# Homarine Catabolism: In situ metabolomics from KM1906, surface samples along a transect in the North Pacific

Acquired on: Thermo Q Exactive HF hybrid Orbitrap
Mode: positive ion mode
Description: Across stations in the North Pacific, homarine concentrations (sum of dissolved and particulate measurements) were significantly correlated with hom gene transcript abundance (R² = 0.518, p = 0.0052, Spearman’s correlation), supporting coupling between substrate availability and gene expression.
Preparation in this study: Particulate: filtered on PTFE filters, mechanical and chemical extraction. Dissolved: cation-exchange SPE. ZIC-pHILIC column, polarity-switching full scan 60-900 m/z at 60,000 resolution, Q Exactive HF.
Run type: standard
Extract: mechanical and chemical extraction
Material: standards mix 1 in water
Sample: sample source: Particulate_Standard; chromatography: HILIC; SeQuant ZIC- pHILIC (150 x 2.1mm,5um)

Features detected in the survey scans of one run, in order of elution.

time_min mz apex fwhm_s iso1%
4.58 610.351 7.2e4 8 -
4.59 343.154 8.8e4 31 -
4.59 123.921 5.5e4 8 -
4.59 312.041 5.0e4 7 -
4.61 115.095 5.9e4 13 -
4.61 387.046 5.6e4 12 -
4.61 231.245 4.4e4 11 -
4.62 436.343 1.0e5 28 -
4.62 349.145 1.0e5 16 -
4.62 125.091 9.4e4 31 -
4.62 279.159 8.0e4 252 -
4.62 140.144 7.4e4 35 -
4.62 444.096 7.1e4 10 -
4.62 374.194 7.1e4 17 -
4.62 215.088 6.5e4 8 -
4.62 216.097 5.6e4 7 -
4.64 98.985 6.9e4 9 -
4.65 227.297 9.8e4 35 -
4.65 158.118 5.4e4 7 -
4.68 371.327 7.0e4 11 -
4.68 105.045 6.9e4 18 -
4.70 136.475 6.4e4 5 -
4.71 160.062 7.9e4 27 -
4.71 96.045 4.5e4 4 -
4.73 368.425 9.1e4 21 -
4.73 207.113 5.3e4 17 -
4.74 135.651 9.4e4 29 -
4.74 208.128 9.0e4 36 -
4.76 144.081 8.7e4 26 -
4.76 398.994 7.0e4 11 -
4.76 223.977 6.8e4 6 -
4.76 208.935 4.6e4 9 -
4.78 180.982 8.0e4 55 -
4.78 245.095 5.3e4 8 -
4.78 105.034 3.6e4 5 -
4.79 161.096 9.8e4 29 -
4.79 73.077 5.4e4 11 -
4.81 107.050 6.8e4 27 -
4.81 87.056 5.5e4 12 -
4.81 171.138 5.2e4 31 -
4.81 73.066 3.9e4 30 -
4.82 209.013 9.1e4 352 -
4.84 392.288 6.2e4 118 -
4.84 203.139 6.1e4 69 -
4.85 288.290 4.8e4 8 -
4.85 384.359 4.1e4 8 -
4.87 360.181 7.1e4 45 -
4.87 416.067 5.5e4 22 -
4.87 387.046 4.3e4 6 -
4.88 227.295 7.4e4 29 -
4.88 233.915 6.9e4 27 -
4.88 167.093 5.2e4 16 -
4.88 169.002 5.2e4 8 -
4.88 151.097 4.8e4 12 -
4.88 123.994 3.7e4 7 -
4.90 290.269 8.8e4 39 -
4.90 131.049 8.0e4 25 -
4.90 384.403 7.0e4 22 -
4.90 107.071 5.8e4 61 -
4.91 343.154 7.5e4 56 -
4.91 499.102 7.0e4 21 -
4.91 141.139 6.0e4 34 -
4.91 215.088 5.8e4 13 -
4.91 230.175 3.0e4 4 -
4.93 419.316 5.2e4 16 -
4.94 149.060 1.0e5 47 -
4.94 228.232 4.8e4 15 -
4.94 314.147 4.2e4 8 -
4.94 407.265 4.2e4 22 -
4.96 190.050 6.6e4 34 -
4.96 234.185 5.2e4 6 -
4.97 158.030 4.0e4 14 -
4.99 105.045 6.0e4 29 -
4.99 73.077 4.7e4 7 -
4.99 144.139 3.4e4 7 -
5.00 97.040 5.9e4 23 -
5.00 226.053 4.5e4 18 -
5.00 93.070 4.1e4 15 -
5.00 216.095 3.7e4 23 -
5.00 60.058 3.1e4 11 -
5.02 155.093 6.4e4 27 -
5.02 420.332 4.0e4 7 -
5.02 198.185 3.8e4 4 -
5.02 354.099 3.2e4 11 -
5.04 96.045 7.7e4 13 -
5.04 110.072 6.2e4 10 -
5.04 214.984 6.1e4 76 -
5.04 208.170 5.5e4 8 -
5.04 184.181 4.3e4 22 -
5.04 114.002 4.1e4 18 -
5.05 114.383 6.8e4 14 -
5.05 111.056 4.2e4 8 -
5.07 172.120 8.2e4 29 -
5.07 66.035 3.9e4 57 -
5.07 84.056 3.9e4 11 -
5.07 218.212 2.5e4 10 -
5.08 228.122 9.1e4 23 -
5.08 89.080 4.9e4 66 -
5.08 432.389 3.3e4 12 -
5.10 113.751 6.4e4 25 -
